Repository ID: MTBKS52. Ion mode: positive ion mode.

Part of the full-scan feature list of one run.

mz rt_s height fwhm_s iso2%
106.053 56 2.4e1 5 -
615.114 56 2.4e1 2 -
805.117 57 6.8e1 4 -
229.147 57 6.4e1 3 -
728.061 57 4.2e1 4 -
837.065 57 4.1e1 4 -
799.063 57 3.6e1 4 -
455.078 57 6.4e1 5 -
432.995 58 2.5e1 4 -
143.034 58 2.7e1 4 -
113.027 58 2.0e1 3 -
222.938 59 1.6e1 5 -
500.996 59 7.3e1 8 -
175.118 59 3.1e1 3 -
215.009 59 1.5e1 3 -
783.104 59 1.3e1 5 -
171.013 60 1.4e1 7 -
174.886 60 3.4e1 7 -
219.021 60 2.4e1 6 -
553.013 61 1.5e1 4 -
489.155 61 2.9e1 4 -
499.075 62 2.8e1 5 -
494.983 62 3.1e1 5 -
123.045 62 2.9e1 3 -
463.029 62 2.7e1 5 -
836.053 62 1.2e1 5 -
203.045 63 3.2e1 5 -
165.050 63 3.0e1 5 -
275.983 63 2.8e1 4 -
305.118 63 1.6e1 5 -
175.118 63 2.2e1 5 -
560.997 63 1.4e1 4 -
335.050 64 2.1e1 5 -
106.057 64 1.7e1 3 -
215.010 64 2.1e1 3 -
293.053 64 2.0e1 3 -
396.006 65 2.6e1 4 -
105.117 65 1.9e1 10 -
128.960 65 1.3e1 5 -
143.038 65 1.3e1 3 -
113.966 66 1.4e1 6 -
147.075 68 4.3e1 8 -
133.061 68 2.9e1 3 -
244.985 69 1.5e1 4 -
275.984 69 2.3e1 6 -
205.946 69 1.8e1 10 -
292.999 70 1.5e1 4 -
230.984 70 4.1e1 5 -
531.038 70 1.4e1 3 -
335.960 71 2.3e1 4 -
175.113 71 1.3e1 5 -
133.063 71 4.3e1 5 -
366.090 71 2.1e1 4 -
127.040 71 2.0e1 4 -
150.062 72 2.3e1 6 -
362.979 73 4.1e1 5 -
264.007 73 2.4e1 4 -
143.039 73 1.5e1 3 -
325.032 73 5.5e1 4 -
362.985 73 4.2e1 6 -
115.042 73 3.5e1 10 -
165.054 74 2.6e1 11 -
123.049 74 3.6e1 15 -
277.103 74 2.6e1 4 -
516.967 74 1.3e1 5 -
393.953 74 1.3e1 5 -
147.078 75 4.2e1 3 -
379.965 75 1.5e1 6 -
145.053 75 1.3e1 3 -
382.056 75 5.7e1 3 -
494.982 75 2.1e1 4 -
101.029 75 1.3e1 4 -
589.030 76 2.0e1 9 -
335.950 77 1.4e1 5 -
157.013 77 3.1e1 4 -
514.091 78 6.9e1 3 -
127.040 78 2.0e1 4 -
356.131 79 6.9e1 2 -
115.042 79 2.8e1 10 -
711.066 79 2.7e1 2 -
136.064 80 6.8e1 3 -
124.042 80 4.4e1 3 -
112.052 80 3.8e1 5 -
319.974 80 1.3e1 4 -
365.081 80 4.8e1 6 -
215.008 80 3.5e1 10 -
247.038 81 4.3e1 5 -
189.036 81 2.5e1 19 -
134.042 81 1.4e1 4 -
111.012 82 1.9e1 11 -
128.953 82 1.5e1 5 -
407.988 82 1.5e1 5 -
123.049 83 3.8e1 6 -
165.052 83 3.5e1 3 -
113.967 84 2.2e1 14 -
143.038 85 3.3e1 6 -
134.044 85 2.1e1 4 -
175.021 85 1.8e1 3 -
104.058 86 4.4e1 6 -
102.060 86 1.3e1 8 -
